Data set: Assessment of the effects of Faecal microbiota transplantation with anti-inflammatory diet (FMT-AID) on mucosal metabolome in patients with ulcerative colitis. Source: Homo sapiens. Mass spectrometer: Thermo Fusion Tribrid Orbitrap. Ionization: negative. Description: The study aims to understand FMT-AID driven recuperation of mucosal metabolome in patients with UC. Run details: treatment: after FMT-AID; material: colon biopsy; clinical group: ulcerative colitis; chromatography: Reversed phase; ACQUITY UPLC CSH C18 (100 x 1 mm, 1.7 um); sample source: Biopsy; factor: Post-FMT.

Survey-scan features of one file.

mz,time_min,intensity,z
259.8163,12.72,1.8e4,-
125.8730,12.72,1.8e4,-
174.9604,12.72,9.6e3,-
189.8707,12.72,8.7e3,-
361.8724,12.72,7.3e3,-
132.8677,12.75,7.2e4,-
257.8193,12.75,5.5e4,-
163.8973,12.75,4.8e4,-
169.8335,12.75,3.1e4,-
162.8390,12.75,3.0e4,-
314.0235,12.75,1.3e4,-
187.8738,12.75,1.1e4,-
164.8361,12.75,9.0e3,-
197.8079,12.75,8.9e3,-
223.8396,12.75,8.9e3,-
173.1183,12.75,7.5e3,-
164.8972,12.75,7.0e3,-
255.8222,12.78,6.2e4,-
205.8397,12.78,4.3e4,-
167.8366,12.78,3.8e4,-
91.0131,12.78,3.4e4,-
317.8305,12.78,2.3e4,-
180.8996,12.78,1.9e4,-
153.8685,12.78,1.7e4,-
135.8947,12.78,1.4e4,-
127.8701,12.78,1.1e4,-
269.8451,12.78,1.1e4,-
202.0722,12.78,9.1e3,-
89.0336,12.78,9.1e3,-
281.8544,12.78,8.3e3,-
137.8989,12.78,8.3e3,-
174.9263,12.78,6.4e3,-
265.8510,12.81,7.0e4,-
90.9938,12.81,4.6e4,-
160.8419,12.81,3.0e4,-
231.8714,12.81,1.8e4,-
393.8498,12.81,8.5e3,-
155.8655,12.81,8.4e3,-
466.0752,12.81,6.0e3,-
223.9021,12.81,5.7e3,-
90.9935,12.84,4.0e4,-
119.9074,12.84,3.3e4,-
146.9232,12.84,3.2e4,-
221.0103,12.84,9.7e3,-
207.0147,12.84,9.7e3,-
174.9300,12.84,7.9e3,-
99.0450,12.84,7.1e3,-
182.8966,12.84,6.9e3,-
134.8647,12.86,4.2e4,-
667.0926,12.86,2.0e4,-
165.8943,12.86,1.5e4,-
209.8338,12.86,1.5e4,-
658.9862,12.86,9.8e3,-
185.8750,12.86,9.6e3,-
231.8807,12.86,9.1e3,-
174.9605,12.86,8.3e3,-
241.9000,12.86,5.9e3,-
327.8594,12.89,1.7e4,-
485.5635,12.89,8.3e3,-
155.0712,12.89,7.1e3,-
628.0705,12.92,1.0e4,-
171.8320,12.92,8.9e3,-
136.9097,12.92,7.0e3,-
164.0716,12.92,6.4e3,-
347.0400,12.92,6.2e3,-
215.8685,12.95,6.3e4,-
172.8679,12.95,1.1e4,-
195.8108,12.95,8.3e3,-
221.8518,12.95,7.4e3,-
225.1133,12.95,6.0e3,-
567.0528,12.95,5.0e3,-
154.9749,12.98,1.9e4,-
489.5715,12.98,1.5e4,-
116.9259,12.98,8.6e3,-
627.1228,12.98,7.4e3,-
297.8618,12.98,7.0e3,-
194.0459,12.98,5.8e3,-
217.8656,13.01,3.9e4,-
173.5390,13.01,3.0e4,-
223.8488,13.01,7.1e3,-
205.0870,13.01,6.6e3,-
116.9310,13.10,1.2e4,-
154.9186,13.10,8.2e3,-
389.0687,13.10,5.7e3,-
136.9097,13.19,7.3e3,-
162.9337,13.19,6.6e3,-
330.8994,13.19,5.4e3,-
520.8281,13.19,5.3e3,-
89.0258,13.22,1.3e4,-
608.0797,13.22,8.9e3,-
162.0488,13.22,7.4e3,-
370.8867,13.22,6.0e3,-
241.9000,13.25,7.0e3,-
164.8975,13.25,6.2e3,-
174.9815,13.25,5.7e3,-
143.9347,13.28,1.4e4,-
222.9473,13.28,5.7e3,-
652.0815,13.31,8.4e3,-
117.9357,13.31,6.8e3,-
146.9232,13.37,3.6e4,-
